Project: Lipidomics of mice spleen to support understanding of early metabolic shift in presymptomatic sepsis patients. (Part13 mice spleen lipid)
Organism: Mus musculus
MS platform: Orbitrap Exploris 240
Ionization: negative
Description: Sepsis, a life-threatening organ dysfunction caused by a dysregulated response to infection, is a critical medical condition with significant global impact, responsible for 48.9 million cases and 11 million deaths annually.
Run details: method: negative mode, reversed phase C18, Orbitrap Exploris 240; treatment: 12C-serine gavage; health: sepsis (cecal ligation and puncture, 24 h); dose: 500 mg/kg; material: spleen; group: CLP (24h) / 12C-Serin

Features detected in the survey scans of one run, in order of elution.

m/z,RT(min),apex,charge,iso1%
734.096,2.42,2.3e5,-,-
373.045,2.42,2.0e5,-,-
691.998,2.42,1.8e5,-,-
858.327,2.42,1.7e5,-,-
866.220,2.42,1.6e5,-,-
681.968,2.42,1.6e5,-,-
310.870,2.42,1.5e5,-,-
207.976,2.42,1.4e5,-,-
736.095,2.42,1.4e5,-,-
595.095,2.43,7.4e5,1,35
787.065,2.43,7.2e5,1,69
797.962,2.43,5.5e5,1,46
635.981,2.43,4.0e5,1,40
795.964,2.43,3.6e5,-,-
623.955,2.43,3.5e5,1,36
656.067,2.43,1.9e5,-,-
637.142,2.43,1.7e5,-,-
790.066,2.43,1.6e5,1,55
683.056,2.43,1.5e5,-,-
670.028,2.44,8.4e5,1,45
660.000,2.44,4.0e5,1,51
680.057,2.44,3.3e5,1,50
621.957,2.44,2.9e5,1,47
492.109,2.44,1.6e5,-,-
256.955,2.49,5.5e5,-,-
547.092,2.50,2.9e5,1,43
566.017,2.52,1.4e5,1,40
419.180,2.53,2.3e5,1,27
229.921,2.58,1.3e5,-,-
217.866,2.60,1.7e5,-,-
607.059,2.61,4.6e5,1,45
625.984,2.61,1.9e5,1,38
615.955,2.61,1.5e5,1,44
547.092,2.62,1.2e5,1,33
468.150,2.63,2.5e5,1,25
504.127,2.63,2.3e5,1,23
225.897,2.66,1.2e5,-,-
465.304,2.68,8.3e5,1,31
221.842,2.68,4.3e5,-,-
205.840,2.68,3.8e5,-,-
215.868,2.68,2.8e5,-,-
671.099,2.68,2.4e5,1,65
209.834,2.70,1.3e5,-,-
204.974,2.70,1.3e5,-,-
651.103,2.80,5.7e5,1,52
670.028,2.80,4.0e5,1,55
207.837,2.80,3.6e5,-,-
419.180,2.80,2.4e5,1,31
680.057,2.80,1.9e5,1,54
210.950,2.81,7.0e5,-,-
299.002,2.82,2.4e5,1,8
502.138,2.82,1.2e5,-,-
493.242,2.83,2.5e5,-,-
257.819,2.83,1.8e5,-,-
219.845,2.84,6.9e5,-,-
255.822,2.84,1.8e5,-,-
261.892,2.84,1.5e5,-,-
341.049,2.85,2.7e5,-,-
769.996,2.89,7.8e5,-,-
757.026,2.89,5.3e5,-,-
770.129,2.89,3.3e5,1,55
767.053,2.89,2.3e5,-,-
771.992,2.90,1.1e6,1,55
796.028,2.90,6.4e5,1,51
759.023,2.90,5.1e5,1,47
795.031,2.90,4.9e5,-,-
758.026,2.90,4.1e5,-,-
732.023,2.90,4.1e5,1,53
741.135,2.90,3.9e5,-,-
1315.197,2.90,3.9e5,-,-
793.110,2.90,3.8e5,1,80
699.124,2.91,5.7e5,1,42
709.078,2.91,3.8e5,1,49
672.149,2.91,3.2e5,1,65
742.136,2.91,3.1e5,1,67
689.138,2.91,3.0e5,-,-
758.073,2.91,2.9e5,-,-
741.012,2.91,2.8e5,-,-
690.138,2.91,2.4e5,-,-
255.770,2.91,1.5e5,-,-
203.087,2.92,1.0e6,-,-
738.081,2.92,6.6e5,1,48
698.128,2.92,2.7e5,-,-
201.071,2.92,2.7e5,-,-
755.039,2.92,2.4e5,-,-
320.886,2.92,2.2e5,-,-
701.047,2.92,1.8e5,-,-
241.056,2.93,8.7e5,-,-
794.030,2.93,8.5e5,-,-
224.027,2.93,7.7e5,-,-
775.105,2.93,7.6e5,1,58
299.044,2.93,7.6e5,-,-
635.150,2.93,7.0e5,1,62
225.025,2.93,5.1e5,-,-
203.074,2.93,4.9e5,-,-
769.129,2.93,4.3e5,-,-
742.051,2.93,3.9e5,1,56
680.158,2.93,3.8e5,-,-
317.072,2.93,3.8e5,-,-
502.859,2.93,3.5e5,-,-
